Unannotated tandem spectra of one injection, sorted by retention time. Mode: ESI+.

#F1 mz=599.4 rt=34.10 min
<peaks>
232.1	460,
462.5	390,
463.2	574,
472.6	540,
530.9	909,
567.6	777,
571.9	571,
580.7	999,
582.5	651,
589.3	580
</peaks>

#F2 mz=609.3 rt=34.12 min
<peaks>
325.3	488,
337.0	609,
353.3	498,
427.3	464,
472.8	999,
540.8	971,
577.6	487,
590.8	469,
591.7	941,
593.4	493
</peaks>

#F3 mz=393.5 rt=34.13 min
<peaks>
281.1	51,
290.2	129,
304.9	45,
309.4	56,
325.2	216,
333.4	79,
335.2	219,
361.3	95,
375.5	58,
393.3	999
</peaks>

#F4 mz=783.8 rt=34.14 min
<peaks>
531.6	414,
699.8	257,
714.7	122,
723.8	138,
724.7	149,
725.9	999,
739.6	118,
751.0	121,
765.7	142,
783.7	132
</peaks>

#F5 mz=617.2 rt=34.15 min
<peaks>
179.0	385,
180.0	294,
181.1	267,
363.3	181,
364.3	288,
365.4	202,
481.2	206,
532.5	999,
533.5	345,
548.8	234
</peaks>

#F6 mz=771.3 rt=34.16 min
<peaks>
634.9	220,
685.7	374,
702.6	532,
709.8	152,
711.8	432,
713.0	999,
713.7	382,
738.8	140,
739.9	199,
753.8	331
</peaks>

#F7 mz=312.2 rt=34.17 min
<peaks>
175.9	682,
243.8	771,
254.2	258,
256.2	346,
266.3	234,
279.3	474,
280.0	370,
282.2	318,
293.3	519,
312.3	999
</peaks>

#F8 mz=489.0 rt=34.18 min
<peaks>
307.7	147,
327.3	527,
352.8	999,
421.0	558,
429.0	145,
431.4	231,
443.4	130,
456.4	508,
457.4	312,
471.7	144
</peaks>

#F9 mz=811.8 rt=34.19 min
<peaks>
411.6	107,
674.9	111,
718.6	96,
723.9	130,
742.9	228,
751.9	130,
753.8	999,
766.0	98,
793.9	343,
795.5	200
</peaks>

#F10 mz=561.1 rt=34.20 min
<peaks>
336.0	159,
403.3	92,
425.0	339,
492.6	105,
493.2	999,
503.5	165,
528.4	215,
529.4	119,
542.6	141,
543.6	330
</peaks>

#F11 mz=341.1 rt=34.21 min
<peaks>
215.1	274,
267.1	271,
273.2	237,
279.1	232,
295.3	326,
296.2	317,
304.1	251,
308.3	379,
309.2	999,
323.1	236
</peaks>

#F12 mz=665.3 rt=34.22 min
<peaks>
313.4	513,
498.2	999,
499.0	360,
528.9	370,
552.4	724,
596.9	600,
608.5	874,
630.9	423,
632.6	690,
633.6	553
</peaks>

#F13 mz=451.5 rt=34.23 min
<peaks>
363.5	176,
372.8	173,
377.4	156,
382.6	274,
391.4	179,
393.3	346,
410.1	522,
419.4	548,
433.4	419,
451.5	999
</peaks>

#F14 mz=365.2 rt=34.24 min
<peaks>
185.0	543,
203.1	999,
243.0	194,
262.2	738,
277.2	104,
305.1	216,
307.3	673,
321.0	164,
333.2	269,
347.1	535
</peaks>

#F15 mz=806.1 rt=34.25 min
<peaks>
359.1	999,
669.1	998,
736.8	817,
737.9	824,
738.9	593,
743.4	520,
773.6	488,
774.4	456,
787.9	747,
791.3	787
</peaks>

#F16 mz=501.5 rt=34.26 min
<peaks>
247.1	999,
329.3	637,
355.6	374,
375.1	350,
413.3	549,
425.5	554,
455.4	430,
469.3	757,
483.3	752,
501.6	582
</peaks>

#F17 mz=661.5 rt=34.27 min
<peaks>
405.2	131,
524.9	219,
567.9	174,
625.6	967,
626.7	144,
628.6	245,
629.6	291,
642.6	369,
643.4	999,
661.7	189
</peaks>

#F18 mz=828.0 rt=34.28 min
<peaks>
571.3	132,
695.9	77,
727.9	120,
759.0	88,
767.8	999,
769.9	749,
770.8	319,
771.7	85,
795.8	373,
809.9	340
</peaks>

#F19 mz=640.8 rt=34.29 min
<peaks>
283.3	348,
311.5	297,
387.3	999,
388.3	158,
404.9	614,
572.8	322,
605.6	128,
608.5	189,
622.8	164,
640.5	447
</peaks>

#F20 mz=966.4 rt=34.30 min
<peaks>
521.5	159,
683.5	999,
684.6	268,
685.6	460,
686.6	83,
693.6	74,
829.5	82,
831.0	77,
907.9	93,
948.0	143
</peaks>

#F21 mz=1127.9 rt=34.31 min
<peaks>
854.0	404,
986.2	816,
991.0	516,
1021.5	313,
1067.1	701,
1068.8	876,
1070.3	999,
1081.4	516,
1082.2	435,
1110.2	676
</peaks>

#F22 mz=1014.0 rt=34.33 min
<peaks>
846.0	402,
877.4	366,
878.1	280,
952.9	460,
953.9	999,
955.3	276,
956.2	487,
971.1	304,
995.2	569,
996.2	847
</peaks>

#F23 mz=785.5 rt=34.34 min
<peaks>
532.4	209,
603.5	143,
700.9	216,
717.1	221,
725.7	999,
726.7	465,
727.9	688,
754.1	353,
767.9	529,
785.7	242
</peaks>

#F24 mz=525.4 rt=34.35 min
<peaks>
240.2	68,
389.0	107,
457.0	303,
457.7	57,
476.4	62,
492.8	74,
493.6	189,
507.6	90,
515.6	81,
525.4	999
</peaks>

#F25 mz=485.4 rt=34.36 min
<peaks>
329.3	719,
330.2	317,
344.2	159,
417.2	999,
441.1	161,
452.8	333,
453.5	929,
455.7	138,
467.4	513,
485.5	135
</peaks>

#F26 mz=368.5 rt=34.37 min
<peaks>
191.4	51,
213.2	58,
242.6	59,
280.9	74,
300.1	171,
301.3	109,
308.2	159,
336.2	127,
337.3	624,
368.4	999
</peaks>

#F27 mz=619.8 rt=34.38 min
<peaks>
283.0	222,
295.1	261,
358.7	171,
374.1	172,
551.2	669,
583.4	269,
587.8	185,
601.5	466,
610.9	254,
619.6	999
</peaks>

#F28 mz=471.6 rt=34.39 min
<peaks>
219.2	929,
243.1	331,
330.4	590,
331.3	557,
387.3	624,
403.3	778,
405.1	976,
439.3	999,
453.2	465,
471.5	702
</peaks>

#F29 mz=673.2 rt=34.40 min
<peaks>
537.0	248,
545.8	322,
604.0	358,
614.0	241,
615.7	298,
637.8	238,
640.6	999,
655.5	401,
657.4	673,
658.2	295
</peaks>

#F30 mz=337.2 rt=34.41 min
<peaks>
201.0	999,
239.4	122,
249.2	198,
279.3	236,
290.9	80,
292.1	87,
305.2	413,
319.3	181,
320.2	138,
321.2	213
</peaks>

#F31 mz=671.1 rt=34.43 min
<peaks>
439.3	122,
453.6	130,
602.4	194,
603.2	165,
611.9	176,
612.8	143,
613.9	206,
638.6	234,
639.6	428,
671.4	999
</peaks>

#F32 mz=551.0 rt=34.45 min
<peaks>
298.5	821,
299.4	122,
425.5	176,
482.2	85,
483.0	350,
491.4	181,
507.6	95,
518.5	135,
519.5	124,
550.7	999
</peaks>

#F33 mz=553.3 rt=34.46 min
<peaks>
313.3	999,
357.6	223,
417.0	178,
431.4	269,
485.3	927,
493.5	594,
521.1	446,
535.1	402,
543.9	367,
553.5	430
</peaks>

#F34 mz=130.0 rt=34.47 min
<peaks>
56.9	57,
73.9	321,
84.0	27,
97.9	97,
99.8	999,
101.9	207,
112.1	32,
115.7	22,
130.1	371
</peaks>

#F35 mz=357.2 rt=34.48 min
<peaks>
268.4	457,
269.1	629,
281.2	261,
287.1	317,
288.8	999,
296.2	635,
324.5	354,
325.2	777,
338.3	292,
339.1	303
</peaks>

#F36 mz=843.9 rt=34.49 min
<peaks>
698.0	316,
770.0	584,
775.2	348,
783.1	428,
784.0	999,
785.8	376,
810.6	350,
811.8	990,
825.9	587,
844.3	341
</peaks>

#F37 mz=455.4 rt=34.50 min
<peaks>
309.1	132,
319.3	131,
329.3	999,
371.4	133,
387.1	543,
405.4	147,
422.4	190,
423.3	758,
437.3	127,
446.4	131
</peaks>

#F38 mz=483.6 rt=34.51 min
<peaks>
329.3	808,
343.3	438,
346.9	171,
395.5	230,
415.0	999,
425.3	164,
451.3	345,
453.4	197,
465.2	350,
474.2	199
</peaks>

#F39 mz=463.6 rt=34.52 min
<peaks>
327.0	469,
337.1	372,
375.4	254,
394.8	999,
396.3	202,
405.5	376,
440.3	160,
445.4	500,
446.5	423,
463.3	286
</peaks>

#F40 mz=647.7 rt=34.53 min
<peaks>
341.3	676,
363.4	999,
511.1	269,
578.9	400,
589.6	306,
614.4	270,
615.6	304,
617.6	846,
629.7	344,
647.4	422
</peaks>

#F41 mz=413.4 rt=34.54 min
<peaks>
170.9	54,
188.9	104,
272.7	41,
283.4	64,
301.1	999,
302.2	90,
345.2	94,
380.6	80,
381.4	275,
395.3	110
</peaks>

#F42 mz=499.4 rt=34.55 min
<peaks>
227.0	117,
343.2	142,
345.1	144,
362.9	234,
373.4	161,
430.9	999,
441.4	143,
454.6	112,
467.4	359,
490.5	347
</peaks>

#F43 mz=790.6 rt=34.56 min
<peaks>
654.6	553,
691.1	362,
722.4	286,
733.5	365,
756.3	333,
757.7	999,
758.7	367,
760.0	293,
774.1	283,
790.7	710
</peaks>

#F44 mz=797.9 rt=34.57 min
<peaks>
569.5	143,
585.8	195,
661.3	226,
729.1	359,
737.8	385,
739.7	999,
740.8	270,
751.6	129,
754.0	216,
779.9	540
</peaks>

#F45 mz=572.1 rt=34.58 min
<peaks>
273.6	769,
280.3	604,
311.5	780,
336.5	931,
357.2	999,
415.1	602,
504.0	977,
504.8	878,
553.5	767,
563.0	993
</peaks>

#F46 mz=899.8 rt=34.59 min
<peaks>
798.1	132,
810.0	135,
837.0	145,
838.8	240,
839.9	999,
840.9	438,
842.0	213,
843.1	126,
881.0	166,
882.1	521
</peaks>

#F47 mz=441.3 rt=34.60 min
<peaks>
304.9	105,
308.5	65,
315.3	108,
373.2	999,
381.2	183,
408.4	131,
409.3	320,
423.1	393,
423.8	56,
424.6	143
</peaks>

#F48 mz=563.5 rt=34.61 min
<peaks>
281.4	387,
427.1	620,
487.8	358,
495.1	673,
528.7	347,
530.5	527,
531.4	999,
545.6	402,
554.7	297,
563.5	696
</peaks>

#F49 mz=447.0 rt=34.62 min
<peaks>
279.2	121,
310.9	117,
363.4	999,
378.8	645,
402.3	75,
411.4	129,
415.4	104,
424.2	78,
429.2	246,
430.3	194
</peaks>

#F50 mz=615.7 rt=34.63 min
<peaks>
178.9	824,
195.0	140,
262.9	203,
279.2	290,
363.2	446,
364.4	198,
531.5	999,
532.6	354,
547.0	201,
597.9	99
</peaks>

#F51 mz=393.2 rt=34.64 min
<peaks>
290.3	259,
325.1	310,
333.2	209,
335.3	504,
349.3	167,
360.4	233,
361.3	257,
374.8	164,
375.5	171,
393.3	999
</peaks>

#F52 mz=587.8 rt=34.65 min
<peaks>
313.2	440,
317.4	486,
450.6	578,
519.6	998,
555.5	999,
557.4	775,
558.0	780,
569.6	612,
572.4	493,
578.4	635
</peaks>

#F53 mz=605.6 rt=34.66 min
<peaks>
344.3	175,
383.4	180,
405.4	332,
461.5	313,
469.0	397,
537.1	605,
573.6	211,
586.8	192,
588.6	273,
605.7	999
</peaks>

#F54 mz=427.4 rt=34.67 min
<peaks>
185.1	428,
301.3	594,
302.4	217,
315.2	245,
324.3	999,
359.1	753,
369.0	243,
381.2	199,
394.4	309,
395.3	694
</peaks>

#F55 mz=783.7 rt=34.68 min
<peaks>
531.5	676,
601.5	189,
646.6	244,
647.2	248,
699.6	439,
714.7	205,
725.8	999,
747.6	218,
765.8	516,
767.8	210
</peaks>

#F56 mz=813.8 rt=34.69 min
<peaks>
677.4	286,
739.8	327,
753.0	317,
753.9	999,
754.8	579,
755.9	668,
756.7	288,
782.0	282,
794.8	336,
795.9	544
</peaks>

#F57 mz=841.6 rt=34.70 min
<peaks>
753.2	260,
768.0	477,
773.1	226,
781.9	723,
782.8	409,
783.9	999,
809.9	232,
823.1	240,
823.9	761,
841.5	261
</peaks>

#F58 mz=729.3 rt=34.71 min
<peaks>
393.2	476,
487.2	464,
661.0	999,
671.8	804,
683.8	435,
697.7	830,
704.1	428,
711.1	492,
711.9	477,
729.6	802
</peaks>

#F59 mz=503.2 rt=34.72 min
<peaks>
281.2	456,
414.8	370,
435.1	999,
471.1	760,
471.7	630,
472.7	448,
484.5	440,
485.5	644,
494.3	379,
503.3	645
</peaks>

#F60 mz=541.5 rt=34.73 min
<peaks>
256.5	139,
276.1	173,
396.2	140,
404.9	355,
473.0	999,
474.3	233,
497.0	116,
508.8	185,
509.6	109,
524.3	199
</peaks>

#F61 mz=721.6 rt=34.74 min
<peaks>
397.3	999,
465.4	153,
479.5	150,
684.5	130,
688.6	265,
689.8	166,
699.2	209,
702.9	138,
705.4	503,
721.6	155
</peaks>

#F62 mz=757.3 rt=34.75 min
<peaks>
620.8	522,
669.8	555,
698.8	999,
699.8	484,
707.6	477,
722.6	350,
725.7	768,
738.7	592,
739.8	495,
743.5	318
</peaks>

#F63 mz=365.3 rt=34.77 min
<peaks>
185.1	820,
203.0	999,
243.3	120,
262.2	504,
277.3	191,
297.0	405,
305.2	151,
307.3	768,
332.9	438,
347.2	381
</peaks>

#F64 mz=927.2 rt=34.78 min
<peaks>
839.1	312,
859.9	280,
865.1	345,
867.0	850,
869.1	704,
870.1	999,
894.6	325,
896.0	514,
908.9	868,
910.1	577
</peaks>

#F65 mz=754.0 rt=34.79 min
<peaks>
497.4	821,
498.5	319,
535.6	999,
536.6	365,
585.2	67,
617.1	108,
668.9	50,
686.1	189,
735.6	83,
754.0	148
</peaks>

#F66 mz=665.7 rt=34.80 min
<peaks>
333.7	569,
529.0	806,
550.3	999,
553.3	407,
596.8	682,
607.7	557,
633.5	389,
646.9	385,
647.7	492,
665.9	382
</peaks>

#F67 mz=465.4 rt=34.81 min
<peaks>
329.2	556,
349.4	95,
396.6	135,
397.3	999,
407.4	134,
419.3	93,
433.3	642,
447.2	210,
457.8	91,
465.4	108
</peaks>

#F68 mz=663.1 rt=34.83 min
<peaks>
283.3	208,
341.6	213,
526.7	214,
551.4	252,
607.5	999,
627.5	661,
631.3	322,
644.8	978,
645.7	216,
647.6	252
</peaks>

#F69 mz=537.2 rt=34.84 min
<peaks>
281.3	999,
282.4	498,
299.3	259,
345.1	95,
401.0	106,
469.4	224,
505.6	194,
518.7	144,
519.4	142,
520.4	82
</peaks>

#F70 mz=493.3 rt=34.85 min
<peaks>
270.4	99,
327.3	295,
349.2	73,
357.2	104,
383.5	47,
425.1	999,
449.3	55,
461.2	69,
462.1	65,
475.4	100
</peaks>

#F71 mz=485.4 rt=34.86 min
<peaks>
329.4	999,
330.2	340,
345.3	321,
373.2	333,
417.1	583,
425.3	325,
427.4	459,
452.6	455,
453.3	946,
467.5	624
</peaks>

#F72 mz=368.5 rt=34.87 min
<peaks>
232.4	87,
237.2	107,
280.2	94,
300.8	199,
301.4	189,
311.3	84,
327.1	123,
337.2	833,
351.3	94,
368.5	999
</peaks>

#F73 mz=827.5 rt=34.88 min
<peaks>
569.6	185,
570.5	254,
711.7	239,
767.7	634,
768.8	390,
770.0	999,
792.0	133,
795.8	172,
809.1	259,
809.9	326
</peaks>

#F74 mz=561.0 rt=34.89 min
<peaks>
209.1	205,
362.5	99,
425.1	245,
493.0	999,
516.2	128,
528.5	106,
529.5	140,
542.6	165,
543.7	141,
551.3	127
</peaks>

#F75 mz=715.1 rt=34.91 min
<peaks>
542.2	478,
551.6	669,
578.7	826,
624.5	364,
631.0	425,
646.6	999,
657.8	398,
669.3	519,
683.7	589,
714.7	956
</peaks>

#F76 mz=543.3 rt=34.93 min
<peaks>
261.2	335,
283.2	734,
355.3	445,
471.2	397,
474.6	507,
475.2	999,
498.4	326,
511.3	579,
524.6	591,
525.6	590
</peaks>

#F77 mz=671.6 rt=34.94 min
<peaks>
503.6	169,
572.0	136,
602.9	140,
609.9	100,
611.6	106,
613.7	145,
629.6	154,
639.4	212,
641.6	113,
671.5	999
</peaks>

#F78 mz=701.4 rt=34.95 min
<peaks>
419.5	158,
553.4	186,
564.9	292,
584.3	165,
627.8	177,
632.8	480,
643.9	166,
669.7	324,
683.7	169,
701.6	999
</peaks>

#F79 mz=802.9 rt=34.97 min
<peaks>
521.5	741,
522.4	999,
523.5	105,
666.7	132,
741.8	340,
757.9	144,
769.9	146,
770.8	132,
784.0	561,
793.4	162
</peaks>

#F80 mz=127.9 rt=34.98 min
<peaks>
81.8	35,
94.7	20,
95.9	122,
97.8	999,
99.9	236,
109.0	62,
109.8	101,
113.9	110
</peaks>

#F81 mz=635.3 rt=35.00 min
<peaks>
298.3	339,
434.5	322,
497.6	448,
498.7	999,
509.0	672,
567.1	950,
589.0	415,
602.7	404,
603.6	360,
635.5	407
</peaks>

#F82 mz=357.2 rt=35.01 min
<peaks>
247.6	156,
268.9	819,
289.1	569,
296.4	519,
299.3	210,
324.5	389,
325.3	999,
326.8	160,
339.4	316,
346.9	160
</peaks>

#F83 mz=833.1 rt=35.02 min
<peaks>
267.1	301,
268.1	123,
281.2	331,
282.2	92,
341.1	123,
355.1	999,
356.1	238,
429.2	182,
503.0	105,
814.7	82
</peaks>

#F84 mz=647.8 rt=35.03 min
<peaks>
341.4	999,
363.5	316,
373.1	371,
510.9	455,
579.0	769,
615.6	559,
616.6	345,
628.9	567,
629.9	432,
647.5	556
</peaks>

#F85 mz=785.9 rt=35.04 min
<peaks>
532.5	374,
648.9	288,
701.1	333,
711.9	397,
717.0	291,
726.0	999,
726.8	562,
727.8	786,
767.8	874,
785.6	434
</peaks>

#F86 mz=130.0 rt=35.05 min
<peaks>
74.0	158,
97.9	58,
99.8	999,
101.9	124,
130.0	110
</peaks>

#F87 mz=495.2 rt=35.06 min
<peaks>
270.5	564,
328.2	679,
383.4	294,
426.4	792,
449.4	303,
463.2	999,
464.1	280,
477.4	363,
485.9	343,
495.5	762
</peaks>

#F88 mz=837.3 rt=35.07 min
<peaks>
281.2	396,
283.1	416,
343.2	261,
355.2	999,
356.2	902,
357.1	882,
358.1	527,
359.4	270,
684.9	315,
768.9	276
</peaks>

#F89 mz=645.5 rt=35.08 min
<peaks>
469.5	554,
470.7	96,
509.3	169,
577.0	298,
586.1	110,
587.5	119,
613.5	999,
615.9	168,
626.9	103,
627.8	358
</peaks>

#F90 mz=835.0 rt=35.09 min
<peaks>
251.0	135,
266.9	403,
281.2	556,
282.1	282,
283.0	219,
341.1	131,
355.1	999,
356.1	816,
357.1	827,
431.2	144
</peaks>

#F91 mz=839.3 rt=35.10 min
<peaks>
358.2	728,
361.0	430,
521.5	388,
583.7	745,
702.6	415,
780.1	431,
781.5	746,
782.1	999,
821.9	551,
839.5	829
</peaks>

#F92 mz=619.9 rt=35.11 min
<peaks>
387.1	300,
483.2	601,
535.6	568,
541.7	257,
551.1	921,
575.6	999,
587.2	464,
588.2	305,
601.4	806,
602.7	246
</peaks>

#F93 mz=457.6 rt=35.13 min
<peaks>
320.8	257,
346.5	146,
389.2	999,
390.3	221,
397.6	116,
425.3	436,
431.6	225,
448.4	141,
450.6	135,
457.4	125
</peaks>

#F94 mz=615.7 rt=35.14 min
<peaks>
178.9	649,
195.1	151,
262.9	135,
279.2	234,
280.2	97,
363.4	550,
531.5	999,
532.6	319,
602.6	83,
615.3	69
</peaks>

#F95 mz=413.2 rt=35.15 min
<peaks>
189.0	85,
301.2	999,
339.4	76,
344.9	183,
353.2	115,
380.3	121,
381.4	333,
395.3	120,
404.5	117,
413.1	76
</peaks>

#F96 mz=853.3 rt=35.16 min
<peaks>
784.8	294,
793.7	221,
796.0	999,
809.4	200,
810.4	202,
821.9	205,
824.9	281,
835.1	452,
836.1	200,
837.0	204
</peaks>

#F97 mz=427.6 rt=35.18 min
<peaks>
206.9	245,
221.1	295,
279.0	332,
279.9	210,
316.3	999,
317.2	147,
324.5	379,
353.2	197,
359.0	160,
395.2	118
</peaks>

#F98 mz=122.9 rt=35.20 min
<peaks>
57.0	171,
80.9	999,
81.8	193,
90.8	249,
94.9	393,
103.9	934,
105.0	217,
106.7	88,
118.9	192,
123.0	247
</peaks>

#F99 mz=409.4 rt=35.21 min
<peaks>
270.3	415,
321.3	174,
337.3	172,
341.1	794,
349.2	476,
351.0	691,
369.2	201,
377.4	999,
391.4	388,
400.3	425
</peaks>

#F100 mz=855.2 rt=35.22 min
<peaks>
489.7	212,
786.9	309,
792.2	183,
795.7	349,
796.9	531,
798.0	999,
819.3	189,
824.0	346,
836.9	372,
837.9	656
</peaks>

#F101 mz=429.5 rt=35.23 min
<peaks>
207.0	118,
221.1	120,
280.8	190,
316.9	421,
317.8	513,
318.7	100,
341.1	999,
354.6	95,
358.5	117,
361.0	113
</peaks>

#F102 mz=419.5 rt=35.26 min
<peaks>
207.0	245,
221.1	488,
271.3	214,
289.1	97,
308.3	999,
345.4	117,
350.9	592,
355.1	109,
386.9	103,
411.3	159
</peaks>

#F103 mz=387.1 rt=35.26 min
<peaks>
254.3	999,
295.3	739,
319.0	471,
341.4	224,
342.8	170,
355.4	224,
368.3	289,
371.5	160,
377.5	337,
378.6	204
</peaks>

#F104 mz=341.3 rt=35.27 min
<peaks>
205.2	84,
206.2	999,
215.0	628,
215.7	96,
295.0	133,
309.1	203,
325.0	294,
326.0	84,
327.1	88,
332.3	91
</peaks>

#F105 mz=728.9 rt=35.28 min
<peaks>
642.5	69,
660.9	161,
670.7	105,
671.6	69,
682.1	214,
682.7	999,
683.7	741,
709.0	86,
710.0	74,
712.8	67
</peaks>

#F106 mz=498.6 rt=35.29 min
<peaks>
431.1	268,
452.9	440,
454.8	416,
456.8	249,
466.4	219,
470.6	287,
475.5	232,
488.7	238,
489.6	999,
490.4	275
</peaks>

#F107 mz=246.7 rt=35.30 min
<peaks>
187.0	49,
201.1	999,
204.9	144,
213.9	166,
214.9	426,
218.3	57,
219.0	167,
228.2	74,
233.0	43,
246.9	47
</peaks>

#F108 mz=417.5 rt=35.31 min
<peaks>
286.8	391,
371.2	832,
379.4	536,
385.2	700,
388.1	819,
394.3	534,
395.0	411,
399.0	480,
407.7	999,
408.5	774
</peaks>

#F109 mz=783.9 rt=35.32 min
<peaks>
395.2	159,
531.5	717,
643.2	154,
725.1	183,
725.8	999,
726.8	166,
737.8	357,
765.8	371,
767.3	231,
783.9	357
</peaks>

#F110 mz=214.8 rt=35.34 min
<peaks>
140.8	103,
158.9	40,
168.0	94,
169.0	39,
170.9	999,
181.8	42,
183.0	196,
186.7	581,
197.1	35,
214.9	140
</peaks>

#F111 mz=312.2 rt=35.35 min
<peaks>
222.2	478,
239.2	416,
267.1	555,
269.0	742,
280.0	653,
282.0	447,
288.9	439,
294.2	999,
295.3	482,
296.0	446
</peaks>

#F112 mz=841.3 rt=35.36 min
<peaks>
585.5	614,
772.7	788,
781.8	353,
782.9	999,
783.9	947,
795.1	298,
809.7	289,
822.8	487,
823.9	707,
841.6	538
</peaks>

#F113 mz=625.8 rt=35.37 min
<peaks>
302.8	720,
386.5	679,
402.1	999,
435.8	644,
495.3	991,
557.1	752,
584.1	719,
593.6	705,
603.6	886,
607.7	799
</peaks>

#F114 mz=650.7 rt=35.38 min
<peaks>
341.2	106,
427.4	999,
428.2	506,
521.1	123,
534.8	165,
537.5	112,
583.3	288,
606.6	122,
629.9	134,
641.9	317
</peaks>

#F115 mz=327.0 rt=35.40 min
<peaks>
280.9	999,
283.2	320,
294.2	264,
295.3	410,
299.0	267,
305.7	283,
309.2	321,
311.3	298,
314.5	639,
327.2	804
</peaks>

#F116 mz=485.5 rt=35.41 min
<peaks>
342.6	228,
345.2	227,
350.4	999,
359.5	169,
425.3	151,
453.4	286,
463.5	123,
475.5	216,
476.4	221,
485.4	153
</peaks>

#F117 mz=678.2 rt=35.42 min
<peaks>
511.7	283,
547.5	252,
548.8	678,
610.9	999,
645.9	241,
649.4	363,
655.5	367,
660.6	334,
663.0	325,
669.5	238
</peaks>

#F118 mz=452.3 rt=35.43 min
<peaks>
323.2	999,
375.3	179,
377.3	182,
379.4	221,
393.2	122,
409.3	368,
435.2	81,
437.2	165,
442.6	116,
443.7	166
</peaks>

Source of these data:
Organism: Actaea racemosa
Acquired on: LTQ XL
Sample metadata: material: commercial supplement
Data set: Analysis of botanicals and botanical supplements by LC-MS/MS-based molecular networking: approaches for annotating plant metabolites and authentication
Repository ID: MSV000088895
